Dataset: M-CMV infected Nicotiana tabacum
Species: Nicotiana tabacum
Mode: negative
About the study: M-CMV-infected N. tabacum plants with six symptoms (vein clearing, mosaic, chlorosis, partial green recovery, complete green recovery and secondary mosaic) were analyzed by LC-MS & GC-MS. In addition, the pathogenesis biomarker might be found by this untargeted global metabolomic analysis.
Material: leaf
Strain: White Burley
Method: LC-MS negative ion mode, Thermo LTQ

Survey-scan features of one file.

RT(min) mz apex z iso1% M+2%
4.85 675.1 7.1e2 - - -
4.86 250.7 3.9e3 - - -
4.86 499.3 2.4e3 - - -
4.86 523.5 1.7e3 - - -
4.86 386.8 1.4e3 - - -
4.86 607.0 7.6e2 - - -
4.86 819.1 7.4e2 - - -
4.86 562.4 7.4e2 - - -
4.86 652.2 6.9e2 - - -
4.87 645.5 2.3e3 - - -
4.87 387.2 2.3e3 - - -
4.87 409.2 9.4e2 - - -
4.87 96.0 7.7e2 - - -
4.87 604.8 6.8e2 - - -
4.87 111.3 4.6e3 - - -
4.87 259.1 1.9e3 - - -
4.87 372.4 1.3e3 - - -
4.87 520.8 1.3e3 - - -
4.87 396.2 1.1e3 - - -
4.87 370.4 1.1e3 - - -
4.87 517.3 1.0e3 - - -
4.87 565.0 9.7e2 - - -
4.87 374.5 9.2e2 - - -
4.87 543.2 8.7e2 - - -
4.87 622.5 7.0e2 - - -
4.88 521.4 3.6e3 1 40 -
4.88 585.3 1.1e3 - - -
4.88 611.3 1.0e3 - - -
4.88 708.6 8.6e2 - - -
4.88 792.8 8.2e2 - - -
4.88 722.5 6.9e2 - - -
4.88 713.2 6.8e2 - - -
4.88 573.0 6.7e2 - - -
4.89 589.0 4.1e3 - - -
4.89 254.6 3.6e3 - - -
4.89 603.0 1.4e3 - - -
4.89 694.5 1.3e3 - - -
4.89 604.3 1.2e3 - - -
4.89 363.2 1.1e3 - - -
4.89 427.2 1.0e3 - - -
4.89 286.4 8.8e2 - - -
4.90 423.3 6.1e3 1 36 -
4.90 425.1 5.4e3 - - -
4.90 307.3 2.0e3 - - -
4.90 376.2 1.9e3 - - -
4.90 591.1 8.7e2 - - -
4.90 582.6 8.3e2 - - -
4.90 624.6 7.2e2 - - -
4.91 413.4 1.5e3 - - -
4.91 252.4 8.5e2 - - -
4.91 768.7 7.7e2 - - -
4.91 879.0 7.6e2 - - -
4.91 306.4 7.5e2 - - -
4.91 720.6 7.1e2 - - -
4.91 379.9 3.5e3 - - -
4.91 381.1 3.3e3 - - -
4.91 667.5 3.1e3 1 41 24
4.91 357.0 3.0e3 - - -
4.91 382.1 2.0e3 - - -
4.91 963.1 1.6e3 - - -
4.91 410.5 1.3e3 - - -
4.91 418.6 1.3e3 - - -
4.91 316.3 8.3e2 - - -
4.91 703.5 8.3e2 - - -
4.91 406.5 7.3e2 - - -
4.91 844.0 6.7e2 - - -
4.92 371.2 1.2e3 - - -
4.92 456.6 1.1e3 - - -
4.92 462.4 1.0e3 - - -
4.92 757.4 9.8e2 - - -
4.92 420.2 9.2e2 - - -
4.92 516.9 7.7e2 - - -
4.92 388.3 7.3e2 - - -
4.93 525.4 3.4e3 - - -
4.93 759.5 2.1e3 1 65 -
4.93 649.4 1.7e3 1 37 -
4.93 392.6 1.6e3 - - -
4.93 608.6 1.2e3 - - -
4.93 663.2 9.5e2 - - -
4.93 819.9 8.8e2 - - -
4.94 435.3 4.6e3 - - -
4.94 436.6 1.9e3 - - -
4.94 802.5 1.5e3 - - -
4.94 320.6 9.6e2 - - -
4.94 743.1 8.6e2 - - -
4.94 400.4 8.1e2 - - -
4.94 673.4 8.0e2 - - -
4.94 539.4 7.6e2 - - -
4.94 262.3 7.6e2 - - -
4.94 740.8 7.5e2 - - -
4.94 791.5 7.5e2 - - -
4.94 322.2 7.5e2 - - -
4.94 467.3 6.8e2 - - -
4.95 551.1 2.4e3 1 27 -
4.95 336.4 1.1e3 - - -
4.95 460.7 1.1e3 - - -
4.95 585.6 7.4e2 - - -
4.95 920.7 7.1e2 - - -
4.95 344.3 1.9e3 - - -
4.95 330.6 1.8e3 - - -
4.95 714.6 1.2e3 - - -
4.95 521.5 1.2e3 - - -
4.95 419.1 9.9e2 - - -
4.95 482.3 8.5e2 - - -
4.95 648.2 7.6e2 - - -
4.96 263.3 5.7e3 - - -
4.96 437.2 5.0e3 - - -
4.96 715.2 3.2e3 1 50 27
4.96 272.7 2.1e3 - - -
4.96 440.5 1.7e3 1 44 -
4.96 330.3 1.3e3 - - -
4.96 670.5 9.1e2 - - -
4.96 741.5 8.5e2 - - -
4.96 553.1 7.7e2 - - -
4.96 701.5 7.6e2 - - -
4.97 569.4 4.0e3 1 48 24
4.97 437.4 2.3e3 - - -
4.97 860.3 1.6e3 - - -
4.97 286.5 1.6e3 - - -
4.97 461.4 1.5e3 - - -
4.97 456.5 1.2e3 - - -
4.97 544.9 1.2e3 - - -
4.97 774.7 8.6e2 - - -
4.98 319.3 2.2e3 - - -
4.98 626.7 9.6e2 - - -
4.98 523.8 9.1e2 - - -
4.98 453.2 8.7e2 - - -
4.98 574.4 8.1e2 - - -
4.98 252.0 7.9e2 - - -
4.98 771.6 7.4e2 - - -
4.98 614.3 7.4e2 - - -
4.98 803.4 7.0e2 - - -
4.98 638.6 7.0e2 - - -
4.99 507.5 1.6e3 - - -
4.99 963.9 1.4e3 - - -
4.99 591.4 1.1e3 - - -
4.99 706.7 9.1e2 - - -
4.99 471.2 8.2e2 - - -
4.99 573.5 8.0e2 - - -
4.99 620.0 7.9e2 - - -
4.99 805.2 7.7e2 - - -
4.99 550.6 7.6e2 - - -
4.99 563.6 7.6e2 - - -
4.99 589.6 7.4e2 - - -
4.99 666.8 7.0e2 - - -
4.99 378.1 6.9e2 - - -
4.99 380.4 2.0e3 - - -
4.99 236.2 1.7e3 - - -
4.99 647.3 1.5e3 - - -
4.99 497.3 1.3e3 - - -
4.99 586.7 9.7e2 - - -
4.99 418.0 9.4e2 - - -
4.99 794.4 9.3e2 - - -
4.99 479.4 7.6e2 - - -
4.99 857.1 7.1e2 - - -
5.00 699.1 6.0e3 - - -
5.00 501.0 1.9e3 - - -
5.00 698.0 1.6e3 - - -
5.00 391.1 1.1e3 - - -
5.00 208.1 1.0e3 - - -
5.00 932.0 9.7e2 - - -
5.00 905.5 9.5e2 - - -
5.00 497.0 9.5e2 - - -
5.00 262.7 8.8e2 - - -
5.00 731.4 8.3e2 - - -
5.00 783.5 8.2e2 - - -
5.00 824.6 7.1e2 - - -
5.00 524.3 7.0e2 - - -
5.00 598.5 6.9e2 - - -
5.01 228.3 2.4e3 - - -
5.01 321.2 2.3e3 - - -
5.01 111.1 2.3e3 - - -
5.01 238.4 2.0e3 - - -
5.01 613.4 2.0e3 - - -
5.01 372.7 1.9e3 - - -
5.01 651.1 1.5e3 - - -
5.01 871.4 1.5e3 1 55 -
5.01 818.3 6.8e2 - - -
5.02 583.4 1.2e3 - - -
5.02 772.8 8.8e2 - - -
5.03 505.5 5.9e3 1 37 -
5.03 314.3 4.5e3 - - -
5.03 229.1 4.0e3 - - -
5.03 351.0 1.9e3 - - -
5.03 303.3 1.4e3 - - -
5.03 372.1 1.4e3 - - -
5.03 820.3 1.2e3 - - -
5.03 648.8 1.2e3 - - -
5.03 711.4 9.4e2 - - -
5.03 771.2 8.8e2 - - -
5.03 258.3 8.7e2 - - -
5.03 715.1 8.4e2 - - -
5.03 439.3 7.9e2 - - -
5.03 517.4 7.2e2 - - -
5.03 458.4 6.9e2 - - -
5.03 379.2 1.9e3 - - -
5.03 861.5 1.2e3 - - -
5.03 402.4 1.1e3 - - -
5.03 845.4 1.1e3 - - -
5.03 515.3 8.3e2 - - -
5.03 747.6 8.2e2 - - -
5.03 705.5 7.1e2 - - -
5.03 802.5 6.7e2 - - -
5.04 273.2 5.9e3 1 20 -
5.04 707.4 4.6e3 1 45 -
5.04 221.3 4.5e3 - - -
5.04 421.0 4.4e3 - - -
5.04 359.3 4.2e3 - - -
5.04 239.1 3.9e3 - - -
5.04 483.4 2.7e3 - - -
5.04 235.2 2.5e3 - - -
5.04 442.8 2.5e3 - - -
5.04 398.6 2.1e3 - - -
5.04 378.5 2.0e3 - - -
5.04 729.3 1.7e3 - - -
5.04 240.2 1.2e3 - - -
5.04 266.5 1.2e3 - - -
5.04 296.5 1.1e3 - - -
5.04 681.0 1.0e3 - - -
5.04 667.3 9.7e2 - - -
5.04 430.1 9.0e2 - - -
5.04 462.5 8.7e2 - - -
5.04 444.5 7.8e2 - - -
5.04 390.7 7.6e2 - - -
5.04 904.4 7.1e2 - - -
5.04 937.5 6.9e2 - - -
5.05 474.9 5.4e3 - - -
5.05 697.1 5.1e3 - - -
5.05 330.3 1.8e3 - - -
5.05 527.4 1.7e3 - - -
5.05 651.6 1.4e3 1 49 -
5.05 522.5 1.3e3 - - -
5.05 675.5 1.2e3 - - -
5.05 450.3 9.2e2 - - -
5.05 406.3 8.5e2 - - -
5.06 629.4 3.3e3 1 23 -
5.06 305.3 2.2e3 - - -
5.06 546.4 2.0e3 - - -
5.06 451.4 1.9e3 1 38 -
5.06 429.0 1.9e3 - - -
5.06 371.1 1.6e3 - - -
5.06 603.4 1.5e3 1 51 -
5.06 394.3 1.5e3 - - -
5.06 526.9 1.4e3 - - -
5.06 509.3 1.3e3 - - -
5.06 705.2 1.2e3 - - -
5.06 432.4 1.1e3 - - -
5.06 887.8 9.0e2 - - -
5.06 557.4 7.9e2 - - -
5.06 734.3 7.8e2 - - -
5.06 584.5 7.3e2 - - -
5.06 735.1 7.1e2 - - -
5.06 287.3 4.1e3 - - -
5.06 523.4 2.8e3 1 39 -
5.06 288.3 1.7e3 - - -
5.06 858.7 1.4e3 1 66 -
5.06 663.4 1.2e3 - - -
5.06 252.2 1.1e3 - - -
5.06 412.4 1.1e3 - - -
5.06 224.2 9.3e2 - - -
5.06 774.9 8.0e2 - - -
5.06 929.9 7.8e2 - - -
5.06 479.2 7.7e2 - - -
5.06 606.5 7.1e2 - - -
5.07 392.7 1.9e3 - - -
5.07 561.4 1.4e3 - - -
5.07 419.4 1.2e3 - - -
5.07 529.4 1.0e3 - - -
5.07 640.3 9.4e2 1 63 -
5.07 874.6 9.4e2 - - -
5.07 391.5 7.9e2 - - -
5.07 709.6 7.8e2 - - -
5.07 554.4 7.3e2 - - -
5.07 686.6 6.9e2 - - -
5.08 280.3 3.6e3 - - -
5.08 356.5 3.0e3 - - -
5.08 551.0 2.1e3 - - -
5.08 513.4 1.2e3 - - -
5.08 414.6 1.1e3 - - -
5.09 593.3 4.5e3 1 27 16
5.09 482.5 3.2e3 - - -
5.09 481.5 2.8e3 - - -
5.09 567.3 2.5e3 - - -
5.09 408.8 2.3e3 - - -
5.09 580.6 2.1e3 - - -
5.09 589.0 1.6e3 - - -
5.09 845.0 1.3e3 - - -
5.09 588.2 1.2e3 - - -
5.09 632.6 1.1e3 - - -
5.09 549.3 1.0e3 - - -
5.09 972.9 7.0e2 - - -
5.10 697.1 5.3e3 - - -
5.10 257.2 4.3e3 - - -
5.10 593.1 4.0e3 1 30 18
5.10 387.3 2.7e3 - - -
5.10 469.4 1.4e3 - - -
5.10 433.3 1.3e3 - - -
5.10 627.4 1.3e3 - - -
5.10 459.4 1.0e3 - - -
5.10 726.6 8.6e2 - - -
5.10 471.6 8.2e2 - - -
5.10 754.4 7.0e2 - - -
5.10 579.1 3.5e3 - - -
5.10 396.4 3.1e3 - - -
5.10 791.5 3.0e3 1 69 -
5.10 846.1 1.4e3 - - -
5.10 378.3 1.1e3 - - -
5.10 434.7 1.0e3 - - -
5.10 794.6 7.1e2 - - -
5.10 496.8 6.9e2 - - -
5.11 545.3 5.1e3 - - -
5.11 335.3 3.8e3 1 34 -
5.11 382.4 1.4e3 - - -
5.11 547.4 1.3e3 - - -
5.11 754.9 9.3e2 - - -
5.11 363.4 9.1e2 - - -
5.11 633.5 9.0e2 - - -
5.11 204.3 8.8e2 - - -
5.11 436.4 8.7e2 - - -
5.11 938.6 7.7e2 - - -
5.11 922.1 6.9e2 - - -
5.12 357.2 2.4e3 - - -
5.12 403.0 2.3e3 - - -
5.12 364.6 2.2e3 - - -
5.12 352.4 2.1e3 - - -
5.12 417.2 2.0e3 - - -
5.12 440.7 1.8e3 - - -
5.12 196.1 1.6e3 - - -
5.12 859.0 1.6e3 - - -
5.12 384.3 1.3e3 - - -
5.12 667.6 1.2e3 - - -
5.12 110.1 9.9e2 - - -
5.12 666.5 9.8e2 - - -
5.12 431.3 8.0e2 - - -
5.12 455.1 7.9e2 - - -
5.12 662.5 7.0e2 - - -
5.12 585.4 6.9e2 - - -
5.13 501.2 4.1e3 1 40 -
5.13 310.4 3.3e3 - - -
5.13 195.1 2.3e3 - - -
5.13 326.4 2.2e3 - - -
5.13 376.3 1.4e3 - - -
5.13 862.0 1.4e3 - - -
5.13 410.3 1.4e3 - - -
5.13 587.2 1.2e3 - - -
5.13 407.2 1.1e3 - - -
5.13 368.4 1.1e3 - - -
5.14 323.3 3.6e3 - - -
5.14 322.3 3.5e3 - - -
5.14 377.3 2.5e3 - - -
5.14 237.2 2.1e3 - - -
5.14 714.6 1.1e3 - - -
5.14 477.4 8.5e2 - - -
5.14 300.2 7.7e2 - - -
5.14 525.1 7.1e2 - - -
5.14 948.4 6.9e2 - - -
5.14 206.3 4.1e3 - - -
5.14 872.2 2.0e3 - - -
5.14 622.2 1.6e3 - - -
5.14 499.3 1.3e3 - - -
5.14 358.3 1.2e3 - - -
5.14 815.3 9.3e2 - - -
5.14 461.7 9.2e2 - - -
5.14 603.0 7.4e2 - - -
5.15 288.2 5.0e3 1 27 -
5.15 619.0 4.7e3 - - -
5.15 698.4 2.7e3 - - -
5.15 620.5 2.3e3 - - -
5.15 340.2 1.4e3 - - -
5.15 844.7 1.3e3 - - -
5.15 463.2 1.2e3 - - -
5.15 655.4 1.2e3 - - -
5.15 656.3 9.4e2 - - -
5.15 804.6 8.9e2 - - -
5.15 710.7 8.7e2 - - -
5.15 857.4 8.0e2 - - -
5.15 722.7 6.8e2 - - -
5.16 306.3 2.4e3 - - -
5.16 849.4 1.9e3 - - -
5.16 453.4 7.0e2 - - -
5.17 342.3 1.7e3 - - -
5.17 304.4 1.3e3 - - -
5.17 627.3 1.2e3 - - -
5.17 422.7 1.0e3 - - -
5.17 367.1 9.8e2 - - -
5.17 487.3 9.6e2 - - -
5.17 663.7 7.7e2 - - -
5.17 555.4 6.8e2 - - -
5.17 940.2 6.0e3 1 49 -
5.17 249.2 5.0e3 - - -
5.17 160.2 2.3e3 - - -
5.17 485.4 2.3e3 1 51 -
5.17 303.5 1.7e3 - - -
5.17 392.3 1.7e3 - - -
5.17 631.5 1.2e3 - - -
5.17 498.7 1.2e3 - - -
5.17 463.4 1.0e3 - - -
5.17 664.6 9.1e2 - - -
5.17 426.3 8.9e2 - - -
5.17 493.3 8.7e2 - - -
